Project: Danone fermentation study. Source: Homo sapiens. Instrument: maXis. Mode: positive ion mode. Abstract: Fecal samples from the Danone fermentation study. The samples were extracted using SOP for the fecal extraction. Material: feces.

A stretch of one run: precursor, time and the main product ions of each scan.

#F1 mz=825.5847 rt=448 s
125.0215 8 / 145.1002 7 / 203.1449 6 / 287.1490 7 / 357.2567 6 / 373.0805 6 / 381.3088 7 / 385.2603 7 / 399.3240 32 / 400.3337 13 / 401.2697 7 / 403.2819 38 / 404.2894 25 / 414.3246 6 / 417.3324 7 / 443.3058 7 / 445.2939 100 / 446.2957 29 / 472.3206 6 / 809.6417 7 / 821.5930 6 / 823.5610 24

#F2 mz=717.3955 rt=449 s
337.1041 100 / 338.1085 21 / 339.1140 3 / 365.1383 3 / 403.2847 12 / 404.2840 3 / 715.4540 3

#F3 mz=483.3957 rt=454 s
89.0614 1 / 152.1268 1 / 171.1232 1 / 175.1434 1 / 201.1526 1 / 208.8564 1 / 223.0164 1 / 303.2644 1 / 367.3110 1 / 383.3339 1 / 423.3109 1 / 465.3788 2 / 466.3757 2 / 467.3651 1 / 478.2322 1 / 480.3090 1 / 480.3607 1 / 480.5492 1 / 481.2873 1 / 481.3629 13 / 481.5418 1 / 483.3939 100

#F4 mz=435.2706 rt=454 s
109.0989 11 / 133.0834 6 / 151.1099 5 / 177.0829 5 / 185.0194 5 / 221.1492 5 / 257.2148 5 / 267.1821 7 / 283.2611 9 / 284.2670 7 / 287.1260 6 / 320.1897 5 / 353.3176 6 / 367.1949 5 / 373.1379 5 / 376.3360 5 / 399.3335 7 / 401.3333 5 / 417.3294 9 / 433.3199 21 / 433.4686 9 / 435.2697 100

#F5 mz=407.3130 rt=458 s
81.0629 3 / 81.0753 4 / 91.0515 3 / 105.0692 6 / 107.0776 3 / 109.1022 3 / 119.0867 4 / 121.1018 4 / 129.0710 3 / 135.1204 3 / 163.1470 4 / 246.2249 3 / 294.2553 6 / 315.3604 4 / 337.0948 3 / 345.2698 3 / 347.2932 3 / 360.3178 3 / 366.1085 3 / 391.1985 3 / 405.3096 4 / 407.3138 100

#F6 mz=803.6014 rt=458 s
99.0795 2 / 365.1365 2 / 377.2696 5 / 379.2800 57 / 380.2864 14 / 407.3112 3 / 421.2879 5 / 423.3026 6 / 443.2767 21 / 444.2845 10 / 445.2858 3 / 447.2430 4 / 447.3073 100 / 448.3099 25 / 449.3105 6 / 799.4519 2 / 799.5305 2 / 799.5894 7 / 800.5965 8 / 801.5875 4

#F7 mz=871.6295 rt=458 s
443.2732 11 / 444.2745 4 / 447.2333 3 / 447.3074 100 / 448.3130 30 / 449.3109 4 / 485.3609 2 / 869.5305 3

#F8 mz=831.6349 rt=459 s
403.2811 8 / 404.2847 5 / 406.3310 6 / 407.3131 9 / 409.3449 2 / 443.2733 7 / 444.2830 4 / 447.2250 2 / 447.3076 100 / 448.3150 37 / 449.3109 12 / 481.3653 3 / 829.5286 3

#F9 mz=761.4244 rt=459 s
337.1057 100 / 338.1071 19 / 339.1126 2 / 365.1313 2 / 375.2511 11 / 376.2556 2 / 377.2668 4 / 379.2807 27 / 380.2870 8 / 403.2815 16 / 404.2879 3 / 405.2955 15 / 406.3081 3 / 406.3252 4 / 407.3152 9 / 408.3178 4 / 447.3092 22 / 448.3105 6 / 759.4683 2 / 759.4991 2

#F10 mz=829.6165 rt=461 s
85.1046 3 / 184.0719 3 / 402.2729 4 / 403.2836 10 / 405.2953 15 / 406.2982 4 / 443.2723 7 / 443.3260 3 / 444.2775 5 / 445.2538 3 / 445.3362 3 / 447.3087 100 / 448.3132 30 / 449.2372 3 / 449.3233 16 / 450.3442 5 / 451.3273 3 / 483.3876 4 / 647.6504 3 / 725.3818 3 / 827.5743 5 / 827.6403 4

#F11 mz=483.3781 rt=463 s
109.0989 1 / 125.1011 1 / 133.0853 1 / 142.9420 1 / 145.0044 1 / 206.7565 1 / 236.1673 1 / 259.9902 1 / 261.1822 1 / 273.2458 1 / 305.2811 1 / 311.7461 1 / 339.1746 1 / 405.6948 1 / 415.1886 1 / 420.4576 1 / 480.3540 1 / 480.5554 1 / 481.2567 1 / 481.3617 21 / 481.5524 1 / 483.3798 100

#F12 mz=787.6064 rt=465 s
202.1783 2 / 356.2713 2 / 357.2750 5 / 358.2795 3 / 365.1342 4 / 393.2975 2 / 395.2572 13 / 396.2652 3 / 397.2662 3 / 401.2701 8 / 402.2701 3 / 403.2813 7 / 404.2793 4 / 405.2131 3 / 405.2992 100 / 406.3003 24 / 407.3025 2 / 415.2784 5

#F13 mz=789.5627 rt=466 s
135.1201 6 / 184.0725 15 / 236.9512 6 / 262.1577 5 / 313.2105 6 / 365.1396 8 / 366.1439 6 / 389.2281 5 / 395.2535 26 / 402.2571 6 / 403.2760 6 / 405.2445 8 / 405.2967 100 / 406.2984 24 / 407.3195 7 / 433.2892 7 / 475.3433 6 / 558.4177 6 / 772.5544 6 / 786.4998 6 / 787.5472 66 / 789.5585 77

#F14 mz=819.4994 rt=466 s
82.0722 2 / 169.0233 2 / 180.0995 2 / 184.0736 2 / 255.1633 2 / 317.2316 2 / 337.1042 2 / 338.1273 2 / 375.2612 2 / 401.2878 3 / 405.2981 2 / 406.3035 2 / 416.2529 2 / 421.2917 2 / 433.3383 3 / 459.2043 3 / 663.4699 2 / 815.6196 2 / 816.5250 2 / 816.5906 2 / 817.5571 7 / 819.4966 100

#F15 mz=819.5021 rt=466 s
182.9811 3 / 261.2192 2 / 337.1035 3 / 349.1630 2 / 402.3191 2 / 405.3030 2 / 406.3002 2 / 415.1879 3 / 423.3449 4 / 433.3093 2 / 445.3204 3 / 481.3636 2 / 483.3839 2 / 489.3463 2 / 531.3308 2 / 615.4768 2 / 815.6006 2 / 816.5511 2 / 816.6303 2 / 817.4011 2 / 817.5057 2 / 819.4977 100

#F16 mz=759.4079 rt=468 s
337.1039 100 / 338.1050 22 / 339.1109 3 / 445.2924 17 / 446.2946 5 / 755.5188 2 / 755.5619 3 / 756.5711 3

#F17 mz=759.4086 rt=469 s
337.1045 100 / 338.1075 17 / 445.2312 2 / 445.2907 20 / 445.3407 2 / 446.3053 5 / 755.5778 3 / 756.5677 9 / 757.5004 4 / 757.5526 3

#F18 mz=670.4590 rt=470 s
87.0453 4 / 117.0911 6 / 164.9354 2 / 175.1329 6 / 184.8928 2 / 215.1483 3 / 216.1459 2 / 233.1814 3 / 244.1629 3 / 245.1628 2 / 273.1772 2 / 302.2079 2 / 337.1103 3 / 653.4647 3 / 659.4604 2 / 665.9686 2 / 667.3987 3 / 667.4471 8 / 667.5166 10 / 667.9775 7 / 668.5010 9 / 670.4578 100

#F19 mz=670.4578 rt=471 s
117.0889 5 / 157.1298 3 / 186.1240 11 / 280.1814 3 / 287.1686 3 / 299.1525 3 / 302.2013 3 / 337.1064 3 / 365.1352 3 / 385.2353 3 / 447.3430 3 / 531.3431 3 / 568.6701 3 / 592.3087 3 / 647.5484 3 / 651.4545 3 / 667.4567 9 / 667.5253 18 / 667.9786 7 / 668.3922 5 / 668.5083 10 / 670.4568 100

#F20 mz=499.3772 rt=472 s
84.0793 1 / 85.1035 2 / 138.0555 1 / 142.9487 1 / 148.0643 1 / 151.0817 1 / 177.1024 2 / 191.1091 2 / 203.1055 1 / 217.1469 1 / 237.1162 2 / 311.2199 1 / 323.0921 1 / 339.2784 1 / 344.0989 1 / 381.2750 3 / 439.3174 3 / 451.2563 2 / 496.5651 2 / 497.3593 12 / 497.4074 9 / 499.3772 100

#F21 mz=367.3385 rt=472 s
81.0697 4 / 83.0856 4 / 95.0868 6 / 97.1037 2 / 107.0865 3 / 121.1049 3 / 133.1027 5 / 135.1132 5 / 143.0873 2 / 145.1006 4 / 147.1149 3 / 159.1182 7 / 161.1344 2 / 174.1379 2 / 243.1044 3 / 255.2098 2 / 289.2903 4 / 365.0742 3 / 365.1363 100 / 367.3360 29

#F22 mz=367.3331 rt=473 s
81.0676 6 / 95.0854 3 / 97.1003 2 / 133.1018 4 / 135.1174 4 / 145.1021 6 / 147.1169 4 / 159.1154 7 / 173.1341 2 / 235.2465 2 / 289.2802 2 / 365.1352 100 / 367.3320 34

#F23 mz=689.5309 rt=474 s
149.0686 5 / 161.1347 5 / 181.1671 5 / 209.1317 4 / 215.1862 5 / 261.2224 8 / 279.2359 9 / 280.2344 8 / 297.2423 6 / 298.2523 5 / 315.2531 16 / 357.2780 28 / 358.2809 7 / 415.1729 4 / 528.4102 4 / 531.3910 5 / 685.8893 6 / 686.3890 5 / 686.4561 5 / 686.5012 5 / 687.4193 100 / 687.4848 31

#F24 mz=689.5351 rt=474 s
111.0824 4 / 113.0955 4 / 118.0981 4 / 131.0911 4 / 180.0346 5 / 193.0186 4 / 211.1429 6 / 279.2242 16 / 280.2370 7 / 297.2450 8 / 315.2542 12 / 353.1305 5 / 357.2783 9 / 373.2721 7 / 415.1751 5 / 441.2166 5 / 518.8909 4 / 531.3862 7 / 669.5134 5 / 686.5013 4 / 687.4186 100 / 687.4898 39

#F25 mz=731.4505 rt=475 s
117.0927 5 / 124.9369 3 / 133.0831 4 / 164.1466 3 / 166.0937 4 / 233.1759 5 / 271.7162 3 / 289.1026 3 / 337.1014 8 / 365.1371 5 / 373.2487 3 / 413.3014 3 / 415.1906 3 / 444.0132 3 / 641.4321 3 / 655.5799 3 / 719.4953 3 / 728.4452 4 / 729.4045 4 / 729.4738 7 / 729.5444 6 / 731.4474 100

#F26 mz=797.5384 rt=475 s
117.0939 32 / 259.1723 35 / 279.0599 63 / 323.0778 85 / 337.1068 100 / 357.2612 68 / 358.2675 34 / 365.1296 64 / 366.1305 32 / 367.1108 59 / 383.2822 51 / 401.2827 100 / 443.0715 32 / 445.3136 87 / 483.3937 53 / 489.3366 36 / 538.5207 38 / 540.5371 33 / 763.4827 32 / 793.4845 64 / 794.5219 64 / 795.5444 63

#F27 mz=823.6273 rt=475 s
136.0789 4 / 191.1941 4 / 251.1746 4 / 313.2314 4 / 365.1325 9 / 401.2872 5 / 408.3313 4 / 423.3070 54 / 424.3015 13 / 425.3190 4 / 437.3359 4 / 459.2099 4 / 503.2272 5 / 792.3159 5 / 804.5724 5 / 819.4980 100 / 820.0827 4 / 820.2248 4 / 820.4285 4 / 820.4993 89 / 821.2396 4 / 821.5018 18

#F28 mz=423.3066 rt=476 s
81.0713 12 / 99.0834 10 / 109.1015 15 / 177.1185 11 / 180.9915 19 / 197.1961 8 / 203.1775 10 / 208.1774 10 / 221.0570 9 / 229.1311 10 / 239.1078 9 / 270.7119 8 / 273.2205 9 / 295.2025 16 / 299.1986 8 / 314.3128 10 / 326.0536 8 / 351.2817 10 / 421.2475 13 / 421.3026 21 / 421.3188 25 / 423.3106 100

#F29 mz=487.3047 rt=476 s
83.0873 7 / 91.0518 9 / 95.0848 6 / 109.0974 6 / 127.1464 6 / 131.0832 6 / 147.1180 6 / 175.1162 6 / 180.0747 6 / 198.2151 6 / 245.2159 6 / 295.1850 6 / 350.1767 7 / 359.2621 6 / 427.2794 17 / 470.3605 7 / 484.4214 9 / 485.1729 7 / 485.2461 6 / 485.3029 10 / 485.3938 16 / 487.3019 100

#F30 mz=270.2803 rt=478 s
81.0713 6 / 85.1017 4 / 105.0324 5 / 149.0601 5 / 170.9744 5 / 201.0006 6 / 230.1422 3 / 233.2891 6 / 270.2779 100

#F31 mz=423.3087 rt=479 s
84.0872 2 / 105.0382 3 / 109.1045 3 / 119.0824 3 / 125.0937 3 / 132.1228 3 / 133.0977 2 / 134.1055 2 / 138.1276 3 / 187.1502 3 / 201.1679 3 / 221.1889 3 / 293.0948 4 / 297.2707 3 / 343.1055 3 / 365.1413 3 / 367.1917 4 / 380.3123 4 / 388.2317 3 / 403.3628 7 / 421.3307 5 / 423.3091 100

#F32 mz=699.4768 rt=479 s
117.0902 15 / 161.1167 3 / 175.1310 6 / 186.1214 3 / 229.2070 5 / 233.1614 4 / 244.1645 7 / 302.2112 6 / 337.0982 8 / 389.2439 5 / 438.2839 3 / 459.3227 5 / 610.3011 4 / 688.9809 3 / 695.4880 4 / 696.0344 3 / 696.4072 4 / 696.5462 5 / 696.9955 20 / 697.4497 9 / 697.5023 19 / 699.4760 100

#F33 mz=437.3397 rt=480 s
88.9163 4 / 125.0998 6 / 127.0512 3 / 146.9856 2 / 157.1062 3 / 163.0760 3 / 199.1429 2 / 205.1389 3 / 211.1462 4 / 213.1207 3 / 226.9442 2 / 277.7742 3 / 285.2190 3 / 287.1898 2 / 311.2652 3 / 325.0977 3 / 337.2778 3 / 389.3197 3 / 405.8989 4 / 419.3307 4 / 435.3213 4 / 437.3442 100

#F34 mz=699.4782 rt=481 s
87.0298 2 / 99.0821 2 / 157.0983 3 / 166.1279 2 / 175.1330 7 / 176.1337 2 / 186.1274 3 / 244.1687 3 / 293.2421 2 / 302.2165 4 / 302.7161 2 / 306.2766 4 / 331.2025 2 / 407.3006 2 / 448.2979 2 / 544.4099 2 / 655.2340 2 / 688.9892 2 / 696.4950 2 / 697.0007 17 / 697.5000 7 / 699.4750 100

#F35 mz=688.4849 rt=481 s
81.0315 11 / 101.0972 27 / 117.0902 100 / 175.1338 27 / 186.1261 24 / 215.1440 29 / 233.1766 16 / 234.1761 10 / 261.1778 8 / 291.2159 19 / 358.1901 7 / 387.2397 8 / 389.2528 11 / 407.3017 20 / 415.1773 8 / 423.2097 10 / 447.2940 12 / 675.4020 10 / 679.4546 8 / 685.4484 23 / 686.4801 21 / 686.5419 11

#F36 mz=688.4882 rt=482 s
101.0959 42 / 115.0738 37 / 117.0901 65 / 157.1040 26 / 175.1353 55 / 186.1244 100 / 215.1465 34 / 233.1738 84 / 244.1622 53 / 271.2062 20 / 273.1850 43 / 291.2169 37 / 302.2029 19 / 337.1079 18 / 357.2749 25 / 447.2859 27 / 487.3251 23 / 506.3439 21 / 622.4266 20 / 685.4951 28 / 686.4435 18 / 688.4918 44

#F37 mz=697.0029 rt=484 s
117.0919 93 / 143.1045 19 / 175.1329 37 / 186.1263 20 / 215.1462 31 / 228.0563 20 / 233.1754 43 / 247.1692 19 / 255.1536 28 / 273.1819 55 / 302.7067 25 / 322.7221 21 / 330.2208 20 / 331.2039 22 / 447.2987 34 / 461.7858 20 / 547.3492 25 / 622.4136 22 / 688.2941 21 / 690.4891 25 / 693.3724 31 / 697.0001 100

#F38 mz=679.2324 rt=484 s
115.0776 7 / 117.0913 11 / 121.1003 2 / 137.1044 2 / 157.1291 3 / 175.1306 17 / 178.0533 2 / 204.1652 4 / 233.1737 12 / 262.1943 2 / 337.1046 38 / 338.1034 10 / 365.0631 3 / 365.1361 100 / 366.1399 21 / 367.1473 3 / 507.3589 2 / 575.0207 3 / 644.4628 2 / 675.4718 3 / 677.4070 8 / 677.5236 4

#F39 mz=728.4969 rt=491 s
87.0462 5 / 108.0866 4 / 117.0921 8 / 157.1229 4 / 175.1297 10 / 215.1495 4 / 233.1759 4 / 244.1667 4 / 302.2101 3 / 357.2818 23 / 414.3022 4 / 469.2861 3 / 679.4525 3 / 685.4314 3 / 724.5978 10 / 725.4852 4 / 725.6035 3 / 725.8276 4 / 726.0178 14 / 726.5204 11 / 726.5786 3 / 728.4989 100

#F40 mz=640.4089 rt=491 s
87.0430 41 / 229.1402 3 / 236.2351 4 / 244.1637 3 / 247.8424 5 / 258.1682 11 / 283.2621 12 / 287.1836 6 / 337.1068 9 / 430.8414 5 / 443.4720 4 / 534.3213 5 / 602.3823 10 / 603.9403 5 / 604.3508 4 / 629.9545 3 / 637.3655 8 / 637.4402 10 / 637.9283 15 / 638.4330 23 / 638.6013 4 / 640.4078 100

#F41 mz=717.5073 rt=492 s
81.0308 30 / 115.0776 34 / 117.0897 100 / 159.1353 14 / 175.1337 81 / 186.1260 64 / 206.1394 13 / 215.1391 60 / 216.1512 12 / 233.1742 50 / 244.1710 45 / 273.1700 16 / 291.2070 16 / 293.2056 12 / 302.1990 12 / 337.1017 12 / 447.2997 14 / 582.3848 12 / 652.9453 15 / 715.4437 20 / 715.5366 27 / 717.5148 23

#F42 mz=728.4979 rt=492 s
117.0906 10 / 175.1293 5 / 215.1407 5 / 233.1787 4 / 244.1677 4 / 273.1873 3 / 302.2117 4 / 365.1329 3 / 414.2981 2 / 447.2911 3 / 505.3320 3 / 563.3823 3 / 717.5074 3 / 724.5936 3 / 725.4917 3 / 725.5453 4 / 725.8239 4 / 725.9647 3 / 726.0237 17 / 726.1810 3 / 726.5239 13 / 728.4972 100

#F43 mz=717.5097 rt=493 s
99.0825 14 / 101.0966 28 / 115.0756 12 / 117.0901 100 / 131.0330 16 / 175.1347 99 / 186.1201 41 / 215.1476 61 / 233.1753 27 / 244.1683 29 / 245.1684 13 / 255.1594 17 / 273.1865 30 / 291.2167 17 / 337.1023 44 / 349.2566 12 / 371.2939 12 / 414.3021 17 / 563.3793 14 / 679.4558 15 / 715.5192 21 / 717.5161 13

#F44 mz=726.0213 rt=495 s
99.0795 71 / 101.0961 34 / 115.0774 48 / 117.0903 96 / 166.1276 62 / 175.1315 98 / 186.1257 46 / 233.1723 40 / 244.1694 31 / 255.1580 33 / 337.1050 54 / 369.7554 36 / 447.2941 30 / 715.5362 30 / 717.5101 34 / 718.0097 31 / 718.4895 32 / 722.5798 100 / 723.3906 32 / 723.4694 52 / 723.6008 93 / 724.4929 88

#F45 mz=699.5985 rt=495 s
113.0924 27 / 113.1331 33 / 119.0863 29 / 143.0890 33 / 217.1692 33 / 228.2170 41 / 233.1285 32 / 248.2374 29 / 302.0800 30 / 328.2638 29 / 337.0914 54 / 349.1795 38 / 384.3223 34 / 401.3190 39 / 401.3498 51 / 417.3476 35 / 681.5986 100 / 682.6049 40 / 683.5977 71 / 696.5527 32 / 697.5046 37 / 697.5281 44

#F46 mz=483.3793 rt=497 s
121.1011 3 / 149.1381 3 / 205.1110 3 / 245.1434 3 / 257.1846 4 / 265.2052 4 / 309.1655 3 / 343.1618 4 / 359.3283 4 / 375.1813 3 / 398.7650 3 / 405.1716 3 / 434.8289 4 / 462.4114 6 / 462.7121 3 / 480.5170 9 / 480.5534 15 / 481.2553 6 / 481.3629 8 / 481.4428 4 / 481.5512 9 / 483.3815 100

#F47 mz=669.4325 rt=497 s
81.0310 5 / 87.0438 22 / 88.0472 3 / 117.0920 2 / 189.1154 3 / 200.1179 5 / 203.1248 8 / 233.1743 2 / 247.7810 3 / 258.1618 3 / 280.2003 2 / 337.1103 3 / 365.1273 2 / 371.2496 2 / 428.6818 2 / 482.4042 2 / 599.4334 5 / 646.4224 4 / 666.4387 5 / 666.9549 31 / 667.4515 28 / 669.4318 100

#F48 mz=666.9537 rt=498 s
81.0312 13 / 87.0442 84 / 88.0490 18 / 200.1230 38 / 233.1718 9 / 259.1474 13 / 309.2844 14 / 366.1380 12 / 475.2894 10 / 599.4370 21 / 621.4061 10 / 632.0208 10 / 646.9324 13 / 663.3965 16 / 663.4515 26 / 663.5514 14 / 664.4537 11 / 664.5703 12 / 664.6254 19 / 664.9755 16 / 665.3610 12 / 666.9540 100

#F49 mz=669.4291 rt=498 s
81.0325 7 / 87.0447 25 / 145.0853 4 / 200.1217 6 / 203.1298 3 / 229.1429 2 / 244.1664 2 / 255.1562 2 / 258.1600 2 / 287.6847 2 / 339.2786 2 / 366.1287 2 / 646.9280 2 / 666.4132 3 / 666.4763 2 / 666.5526 2 / 666.9543 36 / 667.3741 3 / 667.4573 27 / 667.5396 3 / 667.7761 2 / 669.4315 100

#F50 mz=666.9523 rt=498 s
81.0315 33 / 87.0440 100 / 88.0465 21 / 149.9438 12 / 175.1333 11 / 200.1187 11 / 203.1286 26 / 258.1604 19 / 287.1764 12 / 311.2959 16 / 345.2574 11 / 357.2798 11 / 659.4634 9 / 663.4000 13 / 663.4593 24 / 663.5500 10 / 664.4669 39 / 664.5663 17 / 664.6219 9 / 664.9805 15 / 665.4370 15 / 666.9528 79

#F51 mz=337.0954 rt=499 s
85.1014 43 / 100.0760 92 / 114.0961 47 / 128.1068 55 / 139.1162 59 / 142.1239 48 / 149.1317 45 / 151.1512 40 / 195.1286 34 / 212.1997 32 / 220.8862 35 / 303.3032 72 / 321.3132 100 / 322.3089 46

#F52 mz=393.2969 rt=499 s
80.9474 3 / 113.1327 2 / 121.0995 3 / 147.1141 6 / 148.9870 3 / 149.0223 100 / 150.0258 17 / 151.0273 3 / 152.1514 2 / 159.1012 3 / 167.0336 31 / 168.0412 5 / 197.0495 3 / 209.1394 4 / 279.1551 6 / 281.1678 3 / 322.8500 3 / 337.1064 2 / 338.3458 3 / 376.3496 3 / 391.1704 3 / 393.2999 68

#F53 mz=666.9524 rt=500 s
87.0452 60 / 117.0917 10 / 186.1190 10 / 200.1214 16 / 229.1358 10 / 233.1722 8 / 258.1632 19 / 261.1643 13 / 309.2800 9 / 311.2880 9 / 316.2061 11 / 337.1059 8 / 357.2675 7 / 366.1405 7 / 411.3301 8 / 533.3245 8 / 617.4162 12 / 646.4189 9 / 663.4782 13 / 664.4790 31 / 664.9811 11 / 666.9569 100

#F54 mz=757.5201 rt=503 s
81.0307 2 / 117.0936 4 / 175.1324 4 / 186.1225 3 / 200.1266 2 / 215.1463 3 / 233.1770 2 / 244.1658 2 / 264.1811 2 / 273.1899 2 / 365.1376 6 / 366.1382 2 / 389.2515 2 / 429.2855 2 / 445.2971 2 / 457.3108 2 / 747.5266 2 / 753.5362 2 / 754.5626 2 / 755.0415 15 / 755.5445 12 / 757.5198 100

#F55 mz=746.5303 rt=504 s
81.0312 15 / 101.0974 14 / 115.0754 17 / 117.0900 53 / 175.1314 43 / 186.1269 12 / 215.1448 23 / 233.1753 19 / 244.1674 18 / 273.1881 21 / 438.2927 13 / 447.2923 15 / 505.3368 13 / 621.4180 13 / 679.4540 14 / 737.5034 18 / 743.1906 15 / 743.5315 36 / 743.8663 30 / 744.4918 10 / 744.8438 100 / 746.5292 11

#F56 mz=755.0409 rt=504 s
117.0906 32 / 161.1340 11 / 175.1323 18 / 186.1276 15 / 215.1450 10 / 233.1695 9 / 244.1684 15 / 255.1531 12 / 329.2528 9 / 360.2443 8 / 365.1403 23 / 366.1419 8 / 389.2565 12 / 505.3345 9 / 563.3867 8 / 746.5349 8 / 747.5312 11 / 751.5172 11 / 752.5533 13 / 753.0636 11 / 753.5046 14 / 755.0477 100

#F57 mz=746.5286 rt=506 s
99.0810 10 / 101.0927 11 / 117.0924 46 / 175.1318 21 / 186.1239 12 / 214.1350 9 / 215.1441 21 / 233.1759 12 / 244.1641 11 / 291.2201 11 / 331.2318 12 / 337.1091 9 / 447.2978 13 / 563.3799 10 / 621.4173 12 / 679.4437 10 / 737.4986 9 / 743.2043 9 / 743.5255 20 / 743.8514 18 / 744.4848 9 / 744.8410 100

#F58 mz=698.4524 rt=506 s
81.0323 5 / 87.0438 19 / 88.0459 2 / 99.0810 2 / 158.9643 2 / 175.1367 2 / 200.1234 12 / 203.1241 6 / 229.1428 6 / 266.3159 2 / 337.1054 4 / 375.2325 2 / 453.3146 2 / 661.4641 2 / 662.4412 2 / 675.9597 2 / 676.4412 2 / 691.4032 2 / 695.5392 6 / 695.9769 23 / 696.4803 26 / 698.4517 100

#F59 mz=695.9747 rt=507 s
81.0306 13 / 87.0445 77 / 115.0760 6 / 117.0945 8 / 145.0850 13 / 153.0491 5 / 158.1273 6 / 200.1242 12 / 203.1315 12 / 258.1576 7 / 316.2116 8 / 331.2218 6 / 337.0988 6 / 533.3320 5 / 621.9666 6 / 652.4665 5 / 692.3781 6 / 692.4722 7 / 693.5034 14 / 693.9952 21 / 694.4484 8 / 695.9757 100

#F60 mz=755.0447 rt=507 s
117.0916 83 / 175.1372 73 / 186.1223 34 / 189.1656 21 / 215.1426 27 / 233.1769 32 / 244.1615 18 / 273.1807 19 / 337.1003 27 / 347.2574 19 / 357.2586 17 / 365.1262 33 / 389.2775 29 / 413.2683 17 / 429.2820 19 / 445.2297 35 / 621.4144 22 / 747.0429 26 / 751.4948 18 / 752.5198 22 / 753.5432 27 / 755.0404 100

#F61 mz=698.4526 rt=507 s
81.0295 2 / 87.0439 21 / 145.0852 2 / 200.1213 8 / 203.1289 3 / 229.1425 2 / 258.1665 2 / 283.1552 2 / 287.1785 1 / 299.1470 2 / 309.2959 1 / 316.2060 2 / 341.1971 1 / 373.2451 2 / 647.4397 2 / 675.4540 5 / 675.9732 2 / 693.0638 1 / 695.9746 29 / 696.2535 3 / 696.4777 23 / 698.4551 100

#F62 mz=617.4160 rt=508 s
79.0548 11 / 99.0832 12 / 101.0670 11 / 119.0867 10 / 159.0488 11 / 160.1092 12 / 161.0553 10 / 194.1279 17 / 257.1493 33 / 268.9272 11 / 284.8123 12 / 285.1512 13 / 317.1770 14 / 337.1066 15 / 451.2417 12 / 540.0018 17 / 557.3948 12 / 614.4033 19 / 615.4241 32 / 615.4745 17 / 615.5751 19 / 617.4124 100

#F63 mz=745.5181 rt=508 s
87.0459 13 / 115.0738 8 / 117.0899 28 / 157.1045 9 / 175.1333 16 / 186.1243 11 / 215.1451 15 / 233.1735 11 / 273.1854 15 / 286.8604 12 / 305.8730 15 / 364.2451 14 / 389.2513 13 / 447.2923 13 / 621.4195 14 / 679.4606 17 / 737.5142 19 / 743.0010 10 / 743.1923 18 / 743.5270 24 / 743.8723 24 / 745.5149 100
